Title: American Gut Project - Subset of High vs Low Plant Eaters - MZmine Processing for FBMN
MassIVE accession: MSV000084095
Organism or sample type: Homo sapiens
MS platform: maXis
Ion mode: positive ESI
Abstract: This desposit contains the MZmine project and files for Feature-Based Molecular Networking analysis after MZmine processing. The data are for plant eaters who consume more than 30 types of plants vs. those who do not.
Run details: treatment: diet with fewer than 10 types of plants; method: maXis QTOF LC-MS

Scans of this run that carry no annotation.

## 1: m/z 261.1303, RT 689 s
Ion m/z | Int.
175.0842 | 6
261.1316 | 100

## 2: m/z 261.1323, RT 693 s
Ion m/z | Int.
121.0887 | 7
155.1354 | 11
189.8624 | 3
231.2441 | 6
251.0679 | 6
261.1325 | 100

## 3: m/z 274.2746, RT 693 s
Ion m/z | Int.
88.0730 | 7
93.0685 | 8
154.9789 | 9
175.9865 | 10
237.1866 | 10
255.1292 | 9
255.1903 | 14
256.2661 | 16
274.2768 | 100

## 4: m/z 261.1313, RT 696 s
Ion m/z | Int.
87.0447 | 12
97.1061 | 13
160.1060 | 13
236.8883 | 5
240.1318 | 13
261.1301 | 100

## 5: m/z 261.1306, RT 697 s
Ion m/z | Int.
105.0694 | 17
242.1841 | 24
254.8956 | 28
261.1273 | 100

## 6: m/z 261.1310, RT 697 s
Ion m/z | Int.
135.1253 | 12
147.1739 | 4
218.9386 | 10
236.8834 | 14
242.2083 | 11
261.1288 | 100

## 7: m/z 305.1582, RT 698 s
Ion m/z | Int.
81.0727 | 14
98.9847 | 10
119.0504 | 11
131.0888 | 11
162.9073 | 16
167.0636 | 8
169.0972 | 8
202.9983 | 10
222.2779 | 13
305.1601 | 100

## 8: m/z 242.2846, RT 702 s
Ion m/z | Int.
182.1239 | 11
224.8658 | 9
242.2859 | 100

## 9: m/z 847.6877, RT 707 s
Ion m/z | Int.
255.2313 | 8
283.2640 | 100
284.2263 | 2
284.2682 | 27
285.2689 | 4
311.2980 | 14
312.3022 | 3

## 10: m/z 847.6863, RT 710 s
Ion m/z | Int.
255.2308 | 14
256.2374 | 2
283.2628 | 100
284.2667 | 15
311.2961 | 10
312.2976 | 3

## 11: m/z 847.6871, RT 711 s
Ion m/z | Int.
255.2317 | 9
256.2365 | 2
283.2638 | 100
284.2668 | 17
311.2958 | 10
312.2986 | 2

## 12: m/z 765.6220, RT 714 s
Ion m/z | Int.
133.0875 | 3
135.1196 | 2
167.0690 | 2
170.0519 | 2
222.0064 | 2
283.2612 | 3
311.2925 | 2
312.2974 | 3
610.9459 | 2
765.6210 | 100

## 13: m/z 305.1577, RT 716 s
Ion m/z | Int.
146.0981 | 5
163.0882 | 9
166.0683 | 10
235.1302 | 8
260.8729 | 12
298.1646 | 14
303.1329 | 38
303.3064 | 13
305.1578 | 100

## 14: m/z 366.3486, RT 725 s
Ion m/z | Int.
107.0833 | 8
123.1163 | 9
203.1397 | 11
257.2435 | 10
289.1093 | 7
296.3288 | 100
364.3353 | 61
366.3453 | 82

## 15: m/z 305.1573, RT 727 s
Ion m/z | Int.
109.0981 | 11
150.9459 | 16
177.1667 | 14
180.1086 | 14
278.7547 | 13
287.1108 | 13
303.1349 | 46
303.1952 | 18
303.3111 | 11
305.1572 | 100

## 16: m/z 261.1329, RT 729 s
Ion m/z | Int.
128.0668 | 7
153.9662 | 8
236.8433 | 5
261.1299 | 100

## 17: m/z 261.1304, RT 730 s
Ion m/z | Int.
85.0981 | 5
116.0615 | 4
120.0418 | 6
197.1464 | 3
199.1662 | 2
200.0909 | 5
231.9070 | 6
242.1468 | 5
259.1183 | 18
261.1302 | 100

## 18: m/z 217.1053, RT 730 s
Ion m/z | Int.
144.9907 | 20
160.0854 | 15
174.8976 | 14
217.1016 | 100

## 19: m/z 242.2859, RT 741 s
Ion m/z | Int.
79.0544 | 13
85.1125 | 11
127.9747 | 16
183.1727 | 8
236.0081 | 14
242.2857 | 100

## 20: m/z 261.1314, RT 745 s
Ion m/z | Int.
188.8590 | 7
200.9132 | 8
213.9679 | 8
232.8883 | 9
240.8882 | 6
249.0506 | 7
249.9114 | 8
256.9476 | 7
257.9327 | 7
261.1309 | 100

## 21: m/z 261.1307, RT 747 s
Ion m/z | Int.
150.1359 | 8
179.1846 | 8
187.1318 | 10
236.8814 | 7
259.1122 | 14
261.1331 | 100

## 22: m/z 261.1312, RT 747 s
Ion m/z | Int.
207.9042 | 4
218.8744 | 7
220.9433 | 5
226.8937 | 6
238.9144 | 4
241.8828 | 7
259.1232 | 7
261.1312 | 100

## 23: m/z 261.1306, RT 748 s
Ion m/z | Int.
123.1167 | 8
156.0755 | 7
167.0726 | 12
200.2030 | 5
226.8880 | 8
233.9100 | 4
242.1135 | 9
249.9068 | 6
259.1122 | 7
261.1319 | 100

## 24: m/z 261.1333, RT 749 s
Ion m/z | Int.
103.0493 | 8
110.9765 | 9
155.9778 | 9
208.8799 | 9
211.8818 | 10
231.9068 | 14
233.9149 | 9
239.0150 | 10
243.9020 | 15
261.1307 | 100

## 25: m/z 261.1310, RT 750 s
Ion m/z | Int.
90.9478 | 5
192.9153 | 8
229.8747 | 9
231.8732 | 8
240.8846 | 6
253.1906 | 7
261.1296 | 100

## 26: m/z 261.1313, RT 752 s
Ion m/z | Int.
142.9689 | 9
155.9719 | 7
199.1676 | 6
215.7736 | 15
231.8839 | 7
238.9283 | 5
249.9129 | 11
254.8851 | 6
261.1315 | 100

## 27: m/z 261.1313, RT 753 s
Ion m/z | Int.
191.8653 | 5
213.9757 | 8
243.9379 | 11
244.8948 | 5
247.8889 | 7
249.9119 | 11
251.9124 | 5
254.9588 | 8
259.1119 | 12
261.1316 | 100

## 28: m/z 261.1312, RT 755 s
Ion m/z | Int.
99.0812 | 7
144.0642 | 8
180.9975 | 9
194.9945 | 7
207.9254 | 11
208.8866 | 11
231.2540 | 8
249.9103 | 7
259.1091 | 10
261.1325 | 100

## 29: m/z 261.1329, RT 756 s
Ion m/z | Int.
119.0433 | 6
132.0998 | 6
135.1195 | 6
146.0623 | 10
181.9660 | 7
188.8515 | 8
251.1224 | 12
256.9266 | 6
259.1178 | 10
261.1303 | 100

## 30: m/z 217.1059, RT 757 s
Ion m/z | Int.
107.0456 | 4
123.0272 | 11
151.0221 | 6
153.0935 | 11
153.9375 | 11
183.1313 | 13
190.8725 | 8
192.9876 | 12
217.1074 | 100

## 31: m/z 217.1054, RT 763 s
Ion m/z | Int.
111.0917 | 8
133.9284 | 13
135.9256 | 8
151.9387 | 22
161.0101 | 7
161.9744 | 9
175.9749 | 14
183.9551 | 7
207.0099 | 8
217.1078 | 100

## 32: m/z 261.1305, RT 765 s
Ion m/z | Int.
133.0875 | 7
142.9709 | 8
161.0285 | 7
170.9986 | 12
207.0676 | 10
212.9262 | 10
217.9740 | 7
241.8896 | 7
246.8316 | 7
261.1328 | 100
